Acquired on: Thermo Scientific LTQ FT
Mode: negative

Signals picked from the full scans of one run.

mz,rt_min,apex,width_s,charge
783.506,79.33,1.8e3,59,-
667.411,79.33,1.8e3,46,-
854.459,79.33,1.8e3,48,-
894.554,79.33,1.8e3,103,-
819.492,79.45,6.2e3,31,-
707.443,79.45,4.5e3,55,1
867.302,79.45,2.5e3,117,-
887.476,79.45,2.0e3,38,-
1122.644,79.53,1.5e4,48,1
1061.489,79.53,1.1e4,46,1
773.527,79.53,6.3e3,48,-
513.310,79.53,3.2e3,43,-
955.511,79.57,1.3e4,48,1
277.218,79.57,6.4e3,51,-
877.494,79.57,4.5e3,43,1
747.476,79.57,4.5e3,53,-
1129.478,79.57,3.8e3,51,1
855.453,79.57,3.5e3,43,1
1237.455,79.57,2.7e3,48,-
1190.631,79.57,2.5e3,48,-
903.496,79.57,2.4e3,46,1
1053.459,79.57,2.3e3,46,-
837.528,79.61,2.4e3,46,1
832.344,79.61,2.3e3,98,-
880.449,79.61,1.8e3,41,1
820.497,79.65,3.1e3,39,-
774.531,79.65,2.9e3,51,1
1064.491,79.69,4.5e3,46,1
1235.457,79.69,2.0e3,48,-
748.478,79.69,2.0e3,53,-
836.524,79.73,5.1e3,43,-
1124.649,79.81,3.7e3,48,-
853.455,79.81,3.5e3,53,-
941.527,79.81,2.2e3,17,-
1191.635,79.81,2.1e3,46,1
957.517,79.81,1.9e3,43,-
829.327,79.85,3.7e3,122,-
690.503,79.85,3.3e3,161,-
713.417,79.85,3.1e3,58,-
753.449,79.85,2.7e3,29,-
381.233,79.85,2.7e3,14,-
1051.460,79.85,2.0e3,48,-
1023.499,79.85,1.8e3,48,1
985.621,79.89,4.9e3,36,1
286.950,79.93,1.5e4,124,-
160.957,79.93,9.1e3,10,-
190.929,80.11,4.6e3,13,-
751.104,80.11,4.6e3,13,-
831.201,80.11,4.2e3,20,-
659.397,80.14,1.2e4,189,1
364.894,80.14,1.0e4,17,-
336.860,80.14,9.7e3,15,-
510.823,80.14,8.3e3,17,-
366.891,80.14,6.2e3,17,-
320.903,80.14,5.8e3,15,-
512.820,80.14,4.1e3,15,-
1101.694,80.14,3.4e3,20,-
1099.686,80.23,1.7e4,20,-
684.787,80.23,3.4e3,15,-
641.279,80.27,4.3e3,15,-
1265.988,80.30,1.9e4,12,1
1005.976,80.30,1.3e4,20,-
1165.991,80.30,1.2e4,15,-
1105.971,80.30,9.4e3,17,-
905.983,80.30,9.2e3,14,-
540.854,80.30,8.6e3,20,-
326.890,80.30,6.9e3,16,-
538.857,80.30,6.8e3,20,-
328.888,80.30,6.1e3,20,-
859.233,80.30,5.5e3,17,-
409.224,80.30,5.3e3,12,-
282.900,80.30,4.1e3,17,-
542.851,80.30,3.4e3,20,-
284.898,80.30,2.0e3,20,-
500.855,80.34,1.5e4,68,1
714.820,80.34,1.4e4,15,1
1365.980,80.34,8.8e3,7,-
712.824,80.34,7.1e3,13,-
318.858,80.34,6.5e3,62,-
316.861,80.34,5.9e3,71,-
667.999,80.34,4.1e3,8,-
505.853,80.38,2.8e3,37,-
845.961,80.43,2.6e3,13,-
490.950,80.48,3.9e3,30,-
404.906,80.48,3.2e3,39,1
320.856,80.48,2.6e3,73,-
618.093,80.48,2.0e3,73,-
1050.299,80.52,1.8e4,21,-
1321.655,80.52,7.0e3,161,1
759.137,80.52,5.9e3,64,-
1053.294,80.52,5.9e3,76,1
832.008,80.52,4.5e3,33,1
649.368,80.52,3.6e3,39,1
1293.245,80.52,3.4e3,24,-
702.868,80.52,3.2e3,35,-
578.153,80.52,2.8e3,33,-
761.135,80.52,2.6e3,44,1
712.271,80.52,2.1e3,166,-
946.818,80.52,2.0e3,21,-
446.002,80.52,1.9e3,59,-
865.301,80.55,1.4e4,38,1
160.957,80.55,1.3e4,113,1
704.864,80.55,6.8e3,33,1
834.005,80.55,6.1e3,30,1
697.215,80.55,5.4e3,38,-
961.149,80.55,4.6e3,21,1
1090.290,80.55,4.3e3,27,1
892.321,80.55,4.2e3,50,1
964.506,80.55,4.1e3,21,1
600.379,80.55,3.5e3,194,-
594.049,80.55,3.4e3,39,1
630.999,80.55,3.4e3,30,-
829.324,80.55,3.2e3,56,-
948.816,80.55,2.6e3,21,-
751.222,80.55,2.4e3,27,-
708.858,80.55,2.1e3,35,-
1204.457,80.55,2.1e3,33,1
1205.099,80.55,2.0e3,17,-
950.811,80.55,1.9e3,17,-
1295.244,80.55,1.8e3,21,-
304.113,80.59,4.5e3,39,1
466.906,80.59,3.0e3,41,-
402.909,80.59,2.4e3,44,-
1291.246,80.59,2.2e3,35,-
1075.961,80.64,2.3e3,29,1
449.012,80.64,2.0e3,33,-
1077.957,80.68,2.9e3,29,-
440.930,80.68,2.8e3,27,-
438.933,80.68,2.3e3,120,-
698.217,80.68,2.3e3,24,-
570.071,80.68,2.0e3,29,-
730.282,80.68,1.9e3,35,-
465.912,80.72,2.2e3,59,-
568.074,80.72,1.8e3,36,-
698.848,80.92,2.0e3,25,-
724.812,81.02,7.4e3,29,1
720.818,81.02,2.4e3,34,-
849.959,81.02,1.9e3,23,-
722.815,81.06,6.1e3,25,-
506.847,81.06,5.5e3,66,-
723.812,81.06,5.3e3,40,-
609.149,81.06,4.6e3,29,1
851.956,81.06,3.1e3,37,1
728.806,81.06,2.2e3,23,-
721.815,81.17,5.3e3,55,-
854.955,81.17,2.3e3,20,1
1323.657,81.17,2.1e3,65,-
850.957,81.17,1.8e3,71,-
1136.666,81.40,1.9e3,69,-
162.954,81.55,6.4e3,19,-
631.993,82.36,1.5e4,32,1
629.995,82.36,1.4e4,30,-
162.954,82.36,9.3e3,128,-
386.840,82.36,7.2e3,38,-
892.321,82.36,6.0e3,13,-
1106.975,82.36,5.3e3,7,-
715.823,82.36,4.8e3,10,-
717.819,82.36,3.7e3,7,-
842.966,82.36,3.6e3,7,-
1054.292,82.36,3.3e3,16,-
720.815,82.36,2.9e3,27,-
811.313,82.36,2.8e3,29,-
654.817,82.36,2.7e3,7,-
847.954,82.36,2.7e3,22,-
846.964,82.36,2.5e3,7,-
713.825,82.36,2.3e3,32,-
835.011,82.36,2.0e3,32,-
698.847,82.52,1.9e3,77,-
218.962,82.56,1.9e4,53,1
1265.987,82.56,1.7e4,15,1
714.819,82.56,1.6e4,15,-
1005.977,82.56,1.6e4,15,1
1105.971,82.56,1.4e4,15,1
1365.977,82.56,1.4e4,15,1
716.816,82.56,1.3e4,15,-
712.822,82.56,1.2e4,15,-
1165.992,82.56,1.0e4,15,1
841.963,82.56,8.0e3,15,-
1205.965,82.56,6.4e3,15,-
724.811,82.56,5.9e3,32,-
718.813,82.56,5.8e3,15,1
905.983,82.56,5.7e3,15,-
656.813,82.56,5.7e3,15,-
891.247,82.56,4.5e3,12,-
726.809,82.56,4.3e3,27,1
647.266,82.56,3.6e3,22,-
658.811,82.56,3.2e3,15,-
853.953,82.56,3.1e3,19,-
1439.944,82.56,2.8e3,22,-
630.999,82.56,2.7e3,43,-
326.890,82.56,2.1e3,19,-
477.050,82.56,2.1e3,46,-
910.208,82.56,2.0e3,22,-
848.960,82.56,1.9e3,32,1
318.858,82.60,1.1e4,30,-
506.846,82.60,1.0e4,30,1
316.861,82.60,9.8e3,30,-
444.846,82.60,5.8e3,38,-
320.856,82.60,5.4e3,30,-
585.345,82.60,5.3e3,27,1
